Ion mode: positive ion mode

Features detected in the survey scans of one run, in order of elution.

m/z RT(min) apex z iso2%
153.003 17.94 1.4e1 - -
263.865 17.94 3.7e1 - -
206.426 17.94 1.9e1 - -
242.884 17.95 1.9e1 - -
488.736 17.95 1.0e1 - -
414.742 17.96 6.0e1 - -
305.859 17.96 5.1e1 - -
105.958 17.97 1.6e1 - -
134.472 17.97 1.4e1 - -
140.990 17.97 1.4e1 - -
191.931 17.97 1.4e1 - -
249.390 17.98 3.1e1 - -
300.896 17.98 2.1e1 - -
225.897 17.98 1.6e1 - -
724.566 17.98 1.4e1 - -
134.476 17.98 1.1e1 - -
369.758 17.98 9.1e0 - -
236.941 17.99 3.1e1 - -
125.469 17.99 2.8e1 - -
699.606 17.99 2.3e1 - -
127.453 17.99 1.8e1 - -
148.472 17.99 1.4e1 - -
539.701 17.99 1.6e1 - -
109.019 17.99 1.2e1 - -
131.970 18.00 2.8e1 - -
230.893 18.00 1.7e1 - -
235.947 18.00 1.5e1 - -
338.841 18.01 6.6e1 - -
165.445 18.01 4.6e1 - -
146.972 18.01 2.2e1 - -
580.673 18.01 2.0e1 - -
191.927 18.01 1.8e1 - -
103.957 18.01 1.4e1 - -
385.824 18.02 6.5e1 - -
293.841 18.02 4.8e1 - -
185.957 18.02 4.5e1 - -
223.909 18.02 3.2e1 - -
309.838 18.02 2.4e1 - -
307.844 18.02 2.1e1 - -
411.782 18.02 1.0e1 - -
147.966 18.03 5.4e1 - -
305.867 18.03 5.2e1 - -
153.946 18.03 2.5e1 - -
133.971 18.03 2.3e1 - -
531.745 18.03 2.1e1 - -
608.639 18.03 9.1e0 - -
455.767 18.04 2.6e1 - -
146.977 18.04 2.1e1 - -
225.893 18.04 1.7e1 - -
322.350 18.04 1.3e1 - -
477.743 18.04 1.3e1 - -
578.673 18.05 2.3e1 - -
562.662 18.05 1.1e1 - -
134.475 18.05 2.0e1 - -
144.936 18.05 1.6e1 - -
174.452 18.05 1.1e1 - -
115.968 18.06 4.3e1 - -
174.954 18.06 9.1e0 - -
309.849 18.07 1.9e1 - -
291.854 18.07 1.7e1 - -
140.989 18.07 1.7e1 - -
306.868 18.07 1.5e1 - -
287.890 18.09 5.9e1 - -
187.969 18.09 1.4e1 - -
100.507 18.10 2.0e1 - -
152.948 18.10 1.2e1 - -
578.661 18.10 1.1e1 - -
115.965 18.10 5.1e1 - -
165.449 18.10 3.9e1 - -
149.948 18.10 2.6e1 - -
152.997 18.10 9.8e0 - -
185.967 18.12 1.4e1 - -
293.847 18.13 5.0e1 - -
310.851 18.13 4.9e1 - -
117.964 18.13 1.0e1 - -
408.777 18.14 3.9e1 - -
410.777 18.14 2.5e1 - -
185.918 18.14 1.5e1 - -
127.453 18.14 1.2e1 - -
334.865 18.16 4.2e1 - -
112.959 18.16 4.1e1 - -
263.866 18.16 3.2e1 - -
159.965 18.17 5.0e1 - -
142.961 18.18 6.3e1 - -
241.885 18.18 2.2e1 - -
145.958 18.18 2.0e1 - -
169.977 18.18 1.5e1 - -
125.467 18.18 1.0e1 - -
311.859 18.18 1.0e1 - -
236.941 18.19 1.9e1 - -
138.972 18.19 1.3e1 - -
338.840 18.20 4.5e1 - -
276.887 18.20 1.8e1 - -
108.958 18.20 1.1e1 - -
139.963 18.21 5.4e1 - -
408.778 18.21 2.8e1 - -
262.858 18.21 1.0e1 - -
107.955 18.22 9.5e0 - -
156.966 18.23 2.0e1 - -
310.847 18.25 3.7e1 - -
263.867 18.26 3.2e1 - -
112.959 18.26 2.8e1 - -
182.979 18.27 5.8e1 - -
275.888 18.27 2.1e1 - -
110.015 18.27 2.8e1 - -
276.900 18.28 1.8e1 - -
338.839 18.32 3.4e1 - -
414.750 18.32 3.0e1 - -
145.930 18.33 3.9e1 - -
210.921 18.34 2.0e1 - -
146.937 18.34 1.4e1 - -
363.786 18.34 1.4e1 - -
415.748 18.35 1.2e1 - -
303.880 18.38 1.9e1 - -
115.967 18.38 3.0e1 - -
305.868 18.38 1.6e1 - -
246.864 18.39 4.4e1 - -
135.946 18.39 1.6e1 - -
210.924 18.41 1.4e1 - -
143.961 18.43 3.5e1 - -
117.935 18.43 3.2e1 - -
100.934 18.43 1.4e1 - -
293.849 18.46 1.5e1 - -
287.880 18.48 1.2e1 - -
115.964 18.51 1.1e1 - -
135.942 18.52 2.1e1 - -
246.864 18.53 2.6e1 - -
182.982 18.53 2.0e1 - -
139.963 18.55 3.3e1 - -
117.933 18.56 3.4e1 - -
146.933 18.56 1.7e1 - -
184.985 18.59 1.3e1 - -
159.964 18.59 2.5e1 - -
414.734 18.61 1.4e1 - -
112.963 18.61 1.0e1 - -
195.915 18.62 1.1e1 - -
186.957 18.63 3.9e1 - -
182.969 18.63 1.5e1 - -
163.942 18.66 1.5e1 - -
156.959 18.66 1.2e1 - -
140.994 18.67 1.0e1 - -
115.975 18.68 1.1e1 - -
182.975 18.69 2.7e1 - -
259.872 18.69 1.2e1 - -
186.961 18.70 3.9e1 - -
142.961 18.70 3.0e1 - -
139.961 18.70 2.9e1 - -
246.862 18.70 1.8e1 - -
163.939 18.72 1.3e1 - -
115.973 18.72 1.1e1 - -
145.931 18.73 4.8e1 - -
146.941 18.75 1.5e1 - -
135.947 18.76 2.7e1 - -
111.966 18.76 1.0e1 - -
258.886 18.81 4.4e1 - -
246.862 18.83 1.6e1 - -
241.887 18.83 1.5e1 - -
142.966 18.84 2.3e1 - -
143.960 18.89 3.2e1 - -
146.935 18.90 2.2e1 - -
118.942 18.92 5.1e1 - -
135.943 18.92 2.9e1 - -
145.934 18.93 5.6e1 - -
107.951 18.94 2.2e1 - -
142.957 18.94 2.1e1 - -
159.963 18.97 1.7e1 - -
235.871 18.97 1.2e1 - -
143.959 18.98 3.9e1 - -
139.961 18.98 1.6e1 - -
195.913 19.00 1.1e1 - -
114.971 19.01 1.4e1 - -
163.942 19.03 1.7e1 - -
142.961 19.04 2.5e1 - -
258.885 19.06 2.1e1 - -
143.960 19.07 3.2e1 - -
163.938 19.09 1.8e1 - -
159.957 19.09 1.4e1 - -
159.964 19.10 1.5e1 - -
100.931 19.11 1.7e1 - -
186.956 19.12 3.4e1 - -
114.969 19.14 1.3e1 - -
142.956 19.16 1.4e1 - -
145.927 19.18 3.7e1 - -
143.962 19.19 3.0e1 - -
246.858 19.19 1.0e1 - -
143.959 19.20 3.6e1 - -
117.934 19.20 3.9e1 - -
186.958 19.21 3.5e1 - -
158.963 19.25 6.6e1 - -
146.939 19.26 1.8e1 - -
139.962 19.32 1.8e1 - -
163.940 19.34 2.4e1 - -
195.911 19.36 1.0e1 - -
159.965 19.36 1.4e1 - -
128.949 19.40 4.7e1 - -
107.951 19.41 2.0e1 - -
106.991 19.41 1.0e1 - -
